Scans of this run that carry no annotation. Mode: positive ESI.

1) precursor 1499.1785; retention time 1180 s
746.5683 100
747.5011 4
752.8044 13
753.6538 92
760.5858 15
767.6463 14
929.6353 5
936.6973 5
1440.2336 7

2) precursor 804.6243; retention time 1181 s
95.0865 3
100.0027 3
184.0739 100
185.0783 3
186.0833 3
187.9661 3
363.2776 3
363.7171 5
377.3057 4
425.0686 4
471.0722 3
489.0331 4
504.7389 4
510.1906 3
605.5569 17
619.5656 14
621.4891 4
625.4835 3
663.5330 14
664.6833 4
742.7648 4

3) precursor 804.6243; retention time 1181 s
184.1167 7
605.6859 64
619.6085 51
621.5528 2
631.7085 4
663.5925 37
745.5874 11
746.6331 100
761.5081 5
772.9337 2

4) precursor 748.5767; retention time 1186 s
184.0739 100
185.0775 24
186.0782 10
364.2625 2
385.2744 12
748.5839 3

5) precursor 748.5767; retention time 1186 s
184.0789 53
185.1005 13
186.0987 5
266.3168 4
364.3055 100
385.3026 47
624.5759 2
730.5962 17

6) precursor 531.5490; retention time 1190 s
105.0014 5
259.3138 13
271.3133 100
289.3243 16

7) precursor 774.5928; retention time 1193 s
184.0707 100
185.0833 18
186.0867 5
292.3278 2
385.3109 27
390.3142 63
756.5954 12

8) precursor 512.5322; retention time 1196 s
125.0892 3
189.7721 3
221.2225 3
242.2477 9
258.3061 7
270.3075 100
271.3141 26
281.8118 3
286.9633 3
288.3176 27
289.3243 54
323.9675 5
354.8289 3
355.7469 3
494.5224 8
495.5290 5
512.5330 22

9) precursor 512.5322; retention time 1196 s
242.2189 8
253.1727 3
269.3016 5
270.2955 100
271.3013 55
288.2747 16
289.3056 28
482.5775 11
483.5636 5
493.5184 6
494.5307 66

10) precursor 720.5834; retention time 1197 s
184.0739 100
185.0775 26
186.0782 10

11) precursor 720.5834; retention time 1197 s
184.0498 100
185.0607 28
186.0675 10
677.5288 4

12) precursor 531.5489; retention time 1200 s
105.0006 16
149.9917 5
175.8641 5
198.8291 5
204.1721 5
221.1247 5
259.3134 9
268.3106 5
271.3131 100
289.3248 19
332.7070 5
382.7747 5

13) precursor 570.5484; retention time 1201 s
121.0667 4
123.1075 6
125.1454 3
135.1454 9
137.1646 6
149.0342 7
151.0903 4
153.1390 3
158.1933 3
163.1648 4
172.1998 3
225.1933 46
254.2992 19
271.2737 7
272.2970 100
328.3437 11
496.5702 13
514.5711 2

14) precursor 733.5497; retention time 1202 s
120.9663 47
145.9980 5
164.0087 100
184.0737 17
185.0772 2
225.2218 3
272.2971 3
401.2072 3
419.2177 3
448.2826 7
570.5486 75
592.5305 78
610.5419 3
690.5076 23
733.5493 6

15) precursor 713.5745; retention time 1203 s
201.7870 2
565.2346 2
570.5479 12
571.5518 10
572.5552 100
594.7723 2

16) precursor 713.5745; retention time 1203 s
570.6624 11
571.6749 16
572.6413 100

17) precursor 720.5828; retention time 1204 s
184.0739 100
185.0775 26
186.0783 12

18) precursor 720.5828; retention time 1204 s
184.0499 100
185.0595 28
186.0791 10

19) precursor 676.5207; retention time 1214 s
95.0860 4
97.1015 3
121.1015 3
124.9385 4
135.1174 3
142.9483 2
149.1332 2
238.2259 3
266.2848 8
267.2881 6
268.2928 5
308.2963 4
311.2591 59
312.2625 100
313.2652 61
362.8781 2
364.2612 7
365.2654 14
366.2672 8
369.2411 2
535.5106 14
658.5104 2

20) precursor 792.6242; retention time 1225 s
184.0660 22
605.6701 3
606.7368 8
607.5816 27
650.9001 9
651.5769 100
732.5730 4
733.6024 17
734.5801 64
749.5193 4
774.6530 7

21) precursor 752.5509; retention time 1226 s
267.3285 5
268.2943 2
361.3522 5
362.3714 11
363.3170 7
364.2977 78
365.3051 100
366.2896 56
387.3181 32
388.3081 53
389.3349 38
390.3181 30
391.3217 45
392.4059 26
611.6420 9
693.5970 6
709.4953 14
734.5358 56

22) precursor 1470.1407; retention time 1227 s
734.5800 65
735.6320 100
736.6656 49
748.6365 8
749.6583 13
750.6978 8
917.6753 3
918.7369 6
919.7993 5
1410.2792 2
1411.2247 5

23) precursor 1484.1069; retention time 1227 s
736.5551 3
748.5839 65
750.6357 48
766.8311 38
776.6951 16
857.3508 56
970.2715 50
1062.8762 6
1117.2850 100

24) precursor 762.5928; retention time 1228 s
184.0384 100
185.0458 27
186.0495 6
378.3148 11
385.3322 4

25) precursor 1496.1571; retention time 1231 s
734.6261 66
735.6280 99
736.6160 52
748.6475 9
749.5763 17
750.6016 8
759.5419 3
760.6262 65
761.6294 100
762.6061 72
774.5569 7
775.6467 18
776.6760 11
917.8282 3
918.7909 3
919.5458 5
943.5065 4
944.6489 6
945.7078 5
1437.2041 13

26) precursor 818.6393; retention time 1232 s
184.0228 100
480.4265 4
578.4568 12
633.7656 6
677.6533 19
689.6105 2
758.6287 3
760.5906 72
775.5538 2

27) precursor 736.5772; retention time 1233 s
184.0741 100
185.0776 27
186.0784 12

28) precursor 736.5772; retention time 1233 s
184.0124 100
185.0038 27
185.9948 12

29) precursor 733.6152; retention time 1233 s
184.0611 100
185.1174 21
186.0498 16
715.7548 14

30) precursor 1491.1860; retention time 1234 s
731.5311 53
745.7230 2
760.5592 84
774.5682 8
943.5759 100
944.3849 2

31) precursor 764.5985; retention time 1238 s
184.0741 100
185.0777 47
186.0785 47
187.0820 10
188.0830 2

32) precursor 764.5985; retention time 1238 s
184.0423 100
185.0537 46
186.0526 46
186.9968 13
499.4315 2

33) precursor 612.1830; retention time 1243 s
91.0577 21
149.0455 32
150.0447 5
151.0420 7
167.0562 19
221.0853 30
222.0857 9
223.0819 12
225.0437 5
239.0959 35
240.0962 12
241.0932 16
281.0525 12
282.0539 4
283.0498 8
285.0109 44
286.0112 20
287.0083 33
299.0628 33
300.0631 16
301.0602 24
344.9778 7
345.9779 4
346.9756 7
355.0713 72
356.0715 46
357.0692 100
400.9859 7
401.9867 6
402.9838 14
415.0371 5
416.0389 5
417.0371 13
418.9979 6
419.9941 5
420.9944 18

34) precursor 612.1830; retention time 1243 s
221.0796 6
223.1921 3
267.1142 2
268.9688 2
281.0829 5
282.1516 2
283.1264 5
355.1028 75
356.1273 54
357.0935 100
371.1037 3
372.2376 3
373.1123 5
417.0457 2
578.3546 4
579.2587 9
595.1199 3

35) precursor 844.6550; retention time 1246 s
184.1198 11
659.6367 36
703.6796 4
784.9858 2
786.5838 100
787.2684 2

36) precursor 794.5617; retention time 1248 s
184.0224 20
651.5793 8
652.5958 21
653.5442 100

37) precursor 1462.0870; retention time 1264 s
577.7762 22
578.6399 8
603.8602 20
604.5967 38
718.6309 4
732.5642 14
744.8648 35
745.7091 100
898.8727 11

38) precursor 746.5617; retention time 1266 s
176.9928 40
184.0739 100
185.0775 8
198.0900 4
280.3004 5
570.5487 11
592.5344 11
603.5343 5
604.5436 7
605.5426 42

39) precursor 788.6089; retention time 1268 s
184.0426 100
185.0461 19
186.0262 5
506.3683 4

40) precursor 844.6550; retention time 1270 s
659.0093 5
659.6278 100
703.5593 14
786.5919 37

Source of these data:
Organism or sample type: Homo sapiens
MS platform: LTQ Orbitrap Velos
Preparation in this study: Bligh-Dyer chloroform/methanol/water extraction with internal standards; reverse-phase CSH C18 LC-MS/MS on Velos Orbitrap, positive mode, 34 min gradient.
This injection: treatment: viral protein NSP5 plasmid; strain: HEK293T; time: 48 h; material: cells
Project: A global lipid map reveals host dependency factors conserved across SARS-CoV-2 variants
